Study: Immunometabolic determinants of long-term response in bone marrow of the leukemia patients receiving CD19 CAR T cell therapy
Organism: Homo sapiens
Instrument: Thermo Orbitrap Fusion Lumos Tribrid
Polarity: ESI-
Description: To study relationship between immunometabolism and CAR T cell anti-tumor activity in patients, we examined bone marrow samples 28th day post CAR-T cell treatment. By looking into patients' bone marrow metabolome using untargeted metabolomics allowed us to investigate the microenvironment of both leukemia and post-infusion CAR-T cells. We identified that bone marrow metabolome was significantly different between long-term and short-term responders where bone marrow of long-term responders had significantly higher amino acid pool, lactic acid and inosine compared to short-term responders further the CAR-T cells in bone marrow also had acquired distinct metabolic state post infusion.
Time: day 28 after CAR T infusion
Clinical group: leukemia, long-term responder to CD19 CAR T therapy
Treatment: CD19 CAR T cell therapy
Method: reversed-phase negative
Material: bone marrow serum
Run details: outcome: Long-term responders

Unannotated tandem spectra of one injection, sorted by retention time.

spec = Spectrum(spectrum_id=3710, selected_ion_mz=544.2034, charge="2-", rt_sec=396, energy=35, mz=[96.008,124.040,127.050,128.035,137.071,164.071,166.061,167.045,184.072,185.056,265.129,283.140,288.134,294.054,332.124,397.182,461.166,535.196,535.696,544.201,576.193,673.209], y=[36,39,70,120,59,60,44,89,100,60,276,390,36,38,177,189,48,363,93,1000,56,51])

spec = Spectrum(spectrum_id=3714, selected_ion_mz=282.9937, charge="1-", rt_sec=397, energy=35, mz=[96.940,98.956,114.951,124.935,129.055,134.993,142.946,154.946,162.987,165.003,180.997,183.013,185.923,192.998,208.992,211.008,233.152,236.988,254.998], y=[261,415,1000,35,198,34,407,161,73,105,33,139,22,24,93,283,20,58,35])

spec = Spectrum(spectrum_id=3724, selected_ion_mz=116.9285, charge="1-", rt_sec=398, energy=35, mz=[59.013,71.050,73.029,99.925,116.928], y=[29,25,66,1000,582])

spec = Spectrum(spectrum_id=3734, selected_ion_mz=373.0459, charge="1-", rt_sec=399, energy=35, mz=[54.991,57.070,61.988,63.948,68.995,90.948,112.985,129.055,134.060,174.955,198.022,310.049,325.176,370.710], y=[30,28,1000,27,48,28,52,51,220,58,436,37,31,32])

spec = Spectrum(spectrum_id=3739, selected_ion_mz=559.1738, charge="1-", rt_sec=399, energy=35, mz=[73.084,90.976,95.976,103.039,105.087,121.991,124.121,128.090,163.132,165.023,209.013,212.001,218.069,250.164,252.055,297.900,343.197,393.178,404.220,458.214,479.217,559.171], y=[178,180,202,875,167,246,687,201,417,177,573,212,170,265,1000,223,266,245,187,181,292,545])

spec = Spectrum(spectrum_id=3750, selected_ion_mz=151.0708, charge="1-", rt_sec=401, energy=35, mz=[79.104,86.051,88.066,106.077,112.030,151.070], y=[33,379,1000,676,37,112])

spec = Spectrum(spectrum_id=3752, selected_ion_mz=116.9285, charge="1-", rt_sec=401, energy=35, mz=[71.050,73.029,99.925,116.928], y=[24,69,1000,624])

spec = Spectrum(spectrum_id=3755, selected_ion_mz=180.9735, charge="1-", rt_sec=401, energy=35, mz=[44.998,49.003,68.995,90.904,92.919,92.993,112.985,136.983], y=[1000,251,82,29,164,411,50,151])

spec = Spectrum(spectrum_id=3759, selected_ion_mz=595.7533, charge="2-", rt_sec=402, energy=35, mz=[124.040,127.051,128.034,143.046,166.061,167.046,178.293,178.303,184.072,185.056,241.093,298.115,330.179,341.146,346.135,398.167,413.175,577.740,586.746,587.248,595.751,827.356], y=[15,22,30,18,56,27,85,20,171,30,24,35,14,16,42,106,16,26,162,36,1000,32])

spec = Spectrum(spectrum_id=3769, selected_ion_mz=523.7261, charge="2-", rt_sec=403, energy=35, mz=[95.975,96.008,116.071,121.991,127.050,128.034,166.061,178.296,184.072,185.056,185.076,202.082,287.134,372.097,398.166,413.174,469.199,505.713,514.719,515.221,523.724,827.354], y=[49,38,57,75,55,31,306,148,489,41,23,146,29,25,128,61,21,31,330,104,1000,41])

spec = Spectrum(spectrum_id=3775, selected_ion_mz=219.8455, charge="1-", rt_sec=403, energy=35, mz=[42.913,44.998,59.013,90.126,91.022,97.046,102.047,103.097,129.867,161.948,219.845], y=[189,199,1000,215,208,219,160,188,524,210,428])

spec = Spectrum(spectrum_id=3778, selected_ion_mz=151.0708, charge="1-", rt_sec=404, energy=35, mz=[44.998,82.993,86.051,88.066,106.077,107.050,151.070], y=[55,32,321,1000,584,698,103])

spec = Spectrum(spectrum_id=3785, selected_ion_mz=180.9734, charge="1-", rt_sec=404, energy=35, mz=[44.998,49.004,68.995,90.904,92.919,92.993,112.985,136.983], y=[1000,280,99,56,212,495,51,159])

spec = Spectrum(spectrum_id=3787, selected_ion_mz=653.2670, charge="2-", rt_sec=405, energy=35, mz=[127.051,128.035,166.062,167.046,178.296,184.072,185.056,241.093,287.135,398.167,595.749,611.735,617.735,620.741,626.741,635.253,635.748,636.247,644.259,644.759,653.264,827.354], y=[29,38,41,32,28,161,36,34,27,104,34,34,30,27,63,55,72,25,332,123,1000,75])

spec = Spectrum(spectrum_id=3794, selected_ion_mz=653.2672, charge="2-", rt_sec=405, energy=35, mz=[96.009,128.035,166.061,167.045,178.291,178.301,184.072,241.093,398.167,399.170,596.251,618.238,627.243,627.745,635.755,636.249,644.761,645.262,645.761,654.768,827.357,828.361], y=[65,70,119,65,85,89,337,77,206,105,79,88,164,70,155,236,1000,399,79,186,71,128])

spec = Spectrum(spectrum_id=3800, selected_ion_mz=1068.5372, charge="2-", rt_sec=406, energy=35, mz=[118.781,148.043,149.610,149.620,149.629,329.164,373.154,496.287,584.183,585.187,602.194,744.919,745.422,1037.512,1046.520,1047.020,1047.521,1060.027,1060.523,1068.532,1490.840,1491.849], y=[38,49,40,66,46,45,91,51,176,59,75,66,49,43,69,106,57,51,44,1000,59,50])

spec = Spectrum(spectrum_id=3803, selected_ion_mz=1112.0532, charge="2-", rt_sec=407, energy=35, mz=[127.051,148.043,178.296,224.103,257.161,329.164,373.153,584.183,585.186,602.195,773.430,773.930,1075.030,1075.532,1076.029,1081.530,1090.032,1090.536,1091.036,1103.545,1112.048,1578.879], y=[39,57,226,41,49,53,85,258,63,93,60,49,62,55,37,35,94,105,64,40,1000,36])

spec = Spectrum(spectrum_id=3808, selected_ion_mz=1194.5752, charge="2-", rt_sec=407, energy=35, mz=[130.087,167.045,178.296,184.072,260.143,357.159,365.181,409.172,410.175,441.282,453.198,466.241,661.366,662.369,758.382,872.460,873.464,982.427,1185.566,1186.066,1186.568,1194.571], y=[59,99,68,60,48,160,65,425,73,80,68,142,542,177,77,196,72,62,111,192,145,1000])

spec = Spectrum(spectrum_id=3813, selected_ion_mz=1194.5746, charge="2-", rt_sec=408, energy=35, mz=[132.841,167.045,178.296,184.072,357.159,358.161,409.172,410.175,441.282,466.241,467.243,661.366,662.370,663.372,758.381,872.462,873.463,874.466,1186.568,1187.068,1187.571,1196.575], y=[100,182,572,111,318,105,630,240,166,250,117,680,608,174,103,200,253,169,635,240,183,1000])

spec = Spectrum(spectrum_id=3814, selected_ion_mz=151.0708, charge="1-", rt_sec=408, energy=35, mz=[44.998,53.001,86.051,88.066,106.077,107.050,141.836,151.070], y=[41,36,347,1000,661,67,32,120])

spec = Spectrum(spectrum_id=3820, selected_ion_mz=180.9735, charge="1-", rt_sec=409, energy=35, mz=[44.998,46.988,49.003,68.995,90.904,92.919,92.993,94.993,112.985,136.983], y=[1000,22,269,83,41,180,430,25,43,176])

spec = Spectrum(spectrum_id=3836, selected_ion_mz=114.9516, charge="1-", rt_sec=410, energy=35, mz=[41.998,44.998,47.002,66.999,68.995,71.013,97.931,114.951], y=[136,226,296,153,550,92,1000,656])

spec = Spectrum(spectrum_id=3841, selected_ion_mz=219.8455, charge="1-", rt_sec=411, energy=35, mz=[59.013,64.926,70.996,100.989,108.923,129.867,140.818,198.114], y=[1000,299,264,271,261,797,260,277])

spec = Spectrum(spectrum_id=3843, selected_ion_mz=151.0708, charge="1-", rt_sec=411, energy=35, mz=[57.905,86.051,88.066,93.022,106.077,107.050,151.070], y=[37,371,1000,38,758,49,125])

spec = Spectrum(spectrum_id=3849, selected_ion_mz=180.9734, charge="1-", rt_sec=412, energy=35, mz=[44.998,49.003,68.995,90.904,92.919,92.993,112.985,136.983], y=[1000,272,102,34,170,416,45,184])

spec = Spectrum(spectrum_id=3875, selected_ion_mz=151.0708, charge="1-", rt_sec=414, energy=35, mz=[41.998,44.998,68.880,75.005,77.900,86.051,88.066,106.077,151.070], y=[44,44,30,34,32,389,1000,704,68])

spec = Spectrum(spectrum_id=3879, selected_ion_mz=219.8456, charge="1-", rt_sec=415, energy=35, mz=[44.073,44.998,59.013,91.916,97.871,103.918,129.867,130.875,219.845], y=[183,176,1000,174,155,171,514,171,210])

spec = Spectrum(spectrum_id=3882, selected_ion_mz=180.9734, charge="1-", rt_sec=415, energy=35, mz=[44.998,49.003,66.999,68.995,90.904,92.919,92.993,112.985,136.983], y=[1000,256,27,109,48,193,416,73,185])

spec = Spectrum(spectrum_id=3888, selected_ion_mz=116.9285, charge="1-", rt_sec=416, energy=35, mz=[71.050,73.029,99.925,116.928], y=[21,62,1000,589])

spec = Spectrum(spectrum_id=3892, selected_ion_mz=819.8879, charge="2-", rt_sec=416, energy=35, mz=[148.043,178.297,184.043,212.139,224.103,368.192,373.153,496.285,553.307,584.184,602.193,642.281,788.867,789.363,797.873,798.372,810.880,811.379,819.885,993.549,994.552,997.643], y=[57,248,23,25,27,26,65,70,23,116,40,30,26,23,46,82,66,60,1000,53,28,26])

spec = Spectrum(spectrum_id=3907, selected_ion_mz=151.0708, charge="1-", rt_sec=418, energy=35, mz=[44.998,86.051,88.066,106.077,139.870,151.070], y=[43,297,1000,640,34,79])

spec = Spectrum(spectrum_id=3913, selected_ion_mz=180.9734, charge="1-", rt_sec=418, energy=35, mz=[44.998,49.003,68.995,90.904,92.919,92.993,112.985,136.983], y=[1000,216,117,33,209,437,44,197])

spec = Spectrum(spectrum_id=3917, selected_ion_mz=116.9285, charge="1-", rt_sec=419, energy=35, mz=[73.029,99.925,116.928], y=[49,1000,578])

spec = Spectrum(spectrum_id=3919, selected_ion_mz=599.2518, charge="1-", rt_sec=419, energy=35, mz=[64.946,224.094,226.074,239.118,240.193,241.098,255.113,255.150,256.121,257.129,259.125,299.140,300.032,300.112,301.118,365.365,388.386,399.852,473.000,510.759,552.829], y=[26,25,34,39,24,294,1000,176,266,72,24,103,31,160,60,24,25,28,26,26,29])

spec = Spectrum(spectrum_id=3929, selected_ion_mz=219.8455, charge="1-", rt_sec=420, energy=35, mz=[44.064,59.013,91.038,129.867,164.848,219.844], y=[141,1000,161,472,157,224])

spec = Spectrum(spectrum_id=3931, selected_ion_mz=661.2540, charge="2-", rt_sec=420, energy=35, mz=[104.035,127.051,128.035,137.071,166.062,167.046,172.076,178.299,184.072,265.130,283.140,397.183,479.192,504.223,536.213,566.223,609.227,643.241,652.246,652.746,661.251,695.267], y=[17,34,32,34,27,48,15,26,73,181,233,105,16,28,65,28,32,19,188,80,1000,17])

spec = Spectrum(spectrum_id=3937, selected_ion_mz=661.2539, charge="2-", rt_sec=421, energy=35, mz=[104.035,127.051,128.035,137.072,166.062,167.046,184.072,265.130,266.133,283.140,284.143,397.183,398.186,536.214,537.217,566.224,567.227,609.229,652.748,653.248,653.748,662.756], y=[96,157,160,138,104,185,323,651,210,1000,285,355,173,170,149,89,78,116,784,423,85,272])

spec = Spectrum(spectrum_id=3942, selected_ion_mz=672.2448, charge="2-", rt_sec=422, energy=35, mz=[127.051,137.071,167.046,178.299,184.072,194.093,265.130,283.140,335.096,397.183,450.123,501.173,558.195,588.206,609.225,657.236,663.237,663.737,672.242,802.263,832.274,929.289], y=[31,33,36,23,42,20,212,313,28,132,23,29,74,43,22,19,202,107,1000,24,20,23])

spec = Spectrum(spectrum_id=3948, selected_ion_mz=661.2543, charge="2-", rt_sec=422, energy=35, mz=[104.035,127.051,128.035,137.072,149.617,166.062,167.046,184.072,265.130,266.133,283.140,284.143,285.146,397.183,398.186,536.213,537.216,644.245,653.249,653.748,662.755,663.256], y=[77,109,87,97,62,77,127,209,390,174,563,257,61,196,127,88,120,66,613,234,1000,118])

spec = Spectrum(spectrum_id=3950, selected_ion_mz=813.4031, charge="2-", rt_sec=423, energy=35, mz=[131.082,173.104,178.297,474.209,510.303,591.262,721.845,722.346,727.845,728.347,730.358,730.859,782.383,789.390,789.891,791.388,791.888,804.395,804.896,813.400,869.453,870.457], y=[56,68,83,57,163,83,262,221,60,57,186,160,86,63,54,78,62,453,381,1000,139,57])

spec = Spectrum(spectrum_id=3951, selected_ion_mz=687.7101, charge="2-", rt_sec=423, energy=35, mz=[127.051,128.035,137.071,166.062,167.046,172.076,178.295,184.072,265.129,283.140,380.155,397.183,466.081,504.223,648.203,656.211,656.707,657.208,665.709,678.702,679.203,687.707], y=[31,24,29,23,30,28,172,58,148,255,21,74,22,42,29,20,372,232,21,94,108,1000])

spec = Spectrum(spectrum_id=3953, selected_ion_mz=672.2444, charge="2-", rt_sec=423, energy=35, mz=[127.051,137.071,149.605,149.614,149.624,149.634,167.046,184.072,265.130,266.133,283.140,284.143,335.096,397.183,398.186,450.122,558.194,559.198,589.209,663.738,664.238,664.735], y=[103,139,126,178,209,123,151,164,685,163,1000,255,70,306,130,77,117,150,87,823,499,109])

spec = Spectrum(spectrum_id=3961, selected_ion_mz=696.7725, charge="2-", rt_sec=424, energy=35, mz=[127.051,128.035,137.072,166.062,167.046,178.295,184.072,194.093,265.130,283.140,284.143,331.140,397.183,496.219,607.251,608.253,609.227,637.261,678.760,687.765,688.265,696.770], y=[43,31,40,22,47,27,62,22,210,327,29,43,135,24,144,44,37,56,23,197,157,1000])

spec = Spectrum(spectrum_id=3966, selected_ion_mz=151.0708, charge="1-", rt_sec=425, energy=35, mz=[44.998,50.027,66.055,82.993,84.979,86.051,88.066,92.071,105.034,106.077,107.050,116.985,122.951,144.165,151.070], y=[36,26,26,47,28,341,1000,30,32,543,35,34,31,30,92])

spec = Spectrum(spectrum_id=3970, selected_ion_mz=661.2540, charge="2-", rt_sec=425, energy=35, mz=[96.009,127.051,128.035,137.072,166.062,167.046,178.293,184.072,265.130,283.140,284.143,380.156,397.183,504.224,536.213,566.224,643.733,652.246,652.740,653.241,661.251,907.307], y=[51,99,82,80,61,126,61,165,451,679,57,57,198,59,152,80,53,174,465,171,1000,62])

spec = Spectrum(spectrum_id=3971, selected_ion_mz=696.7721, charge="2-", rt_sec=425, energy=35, mz=[127.051,128.035,137.072,167.046,184.072,265.130,266.133,283.140,284.144,331.141,397.183,398.186,607.252,608.254,637.262,638.265,679.263,682.267,688.267,688.767,689.267,698.274], y=[149,110,124,160,212,658,181,1000,279,118,370,163,294,306,102,115,78,74,844,443,144,544])

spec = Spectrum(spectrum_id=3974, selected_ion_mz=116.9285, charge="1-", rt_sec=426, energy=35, mz=[59.013,73.029,99.925,116.928], y=[21,59,1000,585])

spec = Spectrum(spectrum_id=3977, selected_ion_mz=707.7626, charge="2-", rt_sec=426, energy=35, mz=[127.051,137.072,167.046,184.072,265.130,266.133,283.140,284.144,297.085,397.183,444.153,572.211,607.252,609.226,629.233,630.235,659.244,698.756,699.256,707.761,873.300,903.312], y=[37,44,44,44,272,24,400,36,44,167,42,45,37,35,136,40,36,211,164,1000,26,29])

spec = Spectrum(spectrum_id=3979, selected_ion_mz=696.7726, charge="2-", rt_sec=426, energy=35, mz=[127.051,128.035,137.072,167.046,178.294,184.072,265.130,266.133,283.140,284.143,331.140,397.183,398.186,607.250,608.253,609.256,638.264,688.767,689.267,689.767,698.274,698.775], y=[84,74,96,103,153,121,386,121,559,240,64,172,118,130,203,102,78,620,246,68,1000,280])

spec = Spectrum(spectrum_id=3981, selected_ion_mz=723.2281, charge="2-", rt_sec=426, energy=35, mz=[96.009,127.051,137.071,167.046,178.298,184.072,265.129,283.140,380.156,397.182,434.076,478.207,607.251,643.698,644.201,644.701,661.169,701.230,701.731,714.220,714.721,723.225], y=[19,30,34,32,52,49,186,279,24,93,21,26,22,39,54,20,38,64,65,74,119,1000])

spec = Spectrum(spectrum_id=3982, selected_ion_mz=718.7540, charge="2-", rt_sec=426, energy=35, mz=[127.051,137.071,167.046,178.293,184.072,265.130,283.140,284.143,297.085,397.183,398.186,629.233,651.214,691.714,692.214,700.718,701.220,708.750,709.247,709.729,710.231,718.752], y=[66,87,53,45,53,464,674,68,47,277,48,64,48,101,127,260,271,83,83,127,127,1000])

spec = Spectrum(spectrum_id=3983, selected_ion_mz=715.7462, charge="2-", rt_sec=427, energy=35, mz=[127.051,137.072,149.611,149.621,149.631,167.046,184.072,265.130,266.133,283.140,284.143,397.183,607.252,645.199,688.267,696.770,697.271,697.771,706.740,707.238,715.744,889.266], y=[51,53,46,65,46,43,39,268,42,375,49,142,48,106,39,74,199,60,73,95,1000,73])

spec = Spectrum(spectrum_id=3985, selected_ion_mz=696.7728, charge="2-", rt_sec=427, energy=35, mz=[127.051,128.035,167.045,178.289,178.299,184.072,265.129,266.133,267.135,283.140,284.143,285.145,397.182,398.186,607.248,608.253,609.257,689.267,689.766,698.273,698.774,699.274], y=[38,27,34,28,170,52,120,69,28,166,98,28,39,55,38,60,54,214,68,1000,286,83])

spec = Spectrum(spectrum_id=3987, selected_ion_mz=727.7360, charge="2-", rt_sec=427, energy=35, mz=[137.071,178.297,265.130,283.140,284.143,397.183,681.179,691.714,692.215,700.221,700.718,701.220,708.263,709.224,709.724,710.225,712.230,718.729,719.228,727.734,986.239,1004.255], y=[144,775,682,1000,111,480,92,321,277,129,797,810,97,96,564,542,89,111,93,201,102,94])

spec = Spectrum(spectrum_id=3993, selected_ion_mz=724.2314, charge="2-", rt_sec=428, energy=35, mz=[137.071,149.598,149.607,149.617,149.627,149.636,149.645,167.045,178.297,184.072,265.129,283.140,284.144,397.182,661.171,692.723,701.729,702.229,714.717,715.216,715.717,724.225], y=[45,57,120,220,170,108,45,57,56,68,242,471,63,88,41,63,121,62,268,159,139,1000])

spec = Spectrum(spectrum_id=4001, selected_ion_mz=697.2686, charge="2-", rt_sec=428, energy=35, mz=[96.009,127.051,128.035,137.072,167.046,184.072,265.130,283.140,284.143,331.140,380.156,397.183,607.251,608.253,637.261,679.252,679.753,687.765,688.258,688.759,697.263,978.345], y=[40,51,39,52,61,64,283,431,44,42,53,84,155,42,83,53,36,50,354,244,1000,39])

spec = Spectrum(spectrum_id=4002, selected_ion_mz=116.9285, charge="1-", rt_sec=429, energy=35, mz=[73.029,99.925,116.928], y=[59,1000,562])

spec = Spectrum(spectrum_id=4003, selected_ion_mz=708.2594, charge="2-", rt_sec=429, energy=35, mz=[96.009,127.051,137.072,149.616,167.046,265.130,283.140,284.143,297.085,380.156,397.183,398.167,444.153,572.211,607.252,629.233,630.236,659.244,698.757,699.248,699.750,708.254], y=[40,48,50,30,47,284,436,48,47,54,69,30,47,41,37,122,31,30,37,264,227,1000])

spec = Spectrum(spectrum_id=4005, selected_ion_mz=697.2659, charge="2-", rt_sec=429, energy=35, mz=[96.009,127.051,128.035,137.072,167.046,178.293,184.072,265.130,266.133,283.140,284.143,380.156,397.183,607.251,608.254,637.261,638.264,679.753,688.759,689.260,689.762,698.766], y=[122,124,92,121,130,125,113,608,157,880,271,101,107,214,239,119,123,160,1000,426,128,423])

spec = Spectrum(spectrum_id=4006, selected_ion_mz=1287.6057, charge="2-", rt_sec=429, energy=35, mz=[143.122,210.051,270.120,331.140,384.162,524.319,549.314,566.340,567.342,591.263,813.327,843.337,844.339,873.347,874.350,925.491,926.493,1266.090,1278.598,1279.099,1279.599,1287.602], y=[44,54,68,69,50,78,51,353,89,68,65,171,60,194,75,117,46,65,257,400,244,1000])

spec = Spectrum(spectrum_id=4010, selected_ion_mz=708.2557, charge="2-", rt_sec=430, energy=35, mz=[96.009,137.071,167.046,178.293,184.072,265.130,283.140,284.143,297.085,380.156,397.183,444.153,572.212,607.251,629.233,630.233,659.244,698.755,699.248,699.750,708.254,1000.325], y=[27,51,35,52,30,249,356,33,33,59,55,31,30,40,114,33,28,34,299,219,1000,30])

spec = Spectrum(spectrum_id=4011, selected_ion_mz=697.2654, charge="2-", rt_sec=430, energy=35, mz=[96.009,127.051,137.071,167.046,178.290,178.300,184.072,265.129,266.132,283.140,284.143,331.140,607.250,608.254,609.257,637.263,638.260,680.253,689.260,689.760,698.766,699.268], y=[78,119,94,74,161,482,86,377,155,595,184,76,90,168,94,83,82,102,1000,354,709,232])

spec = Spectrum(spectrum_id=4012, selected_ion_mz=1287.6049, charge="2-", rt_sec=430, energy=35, mz=[143.178,178.294,270.120,331.140,524.318,525.321,566.340,567.343,591.264,843.337,844.340,873.347,874.350,875.352,925.491,926.495,1266.594,1271.089,1279.598,1280.100,1280.599,1289.605], y=[113,282,169,124,149,108,606,329,122,240,196,248,229,108,138,150,166,107,1000,690,310,827])
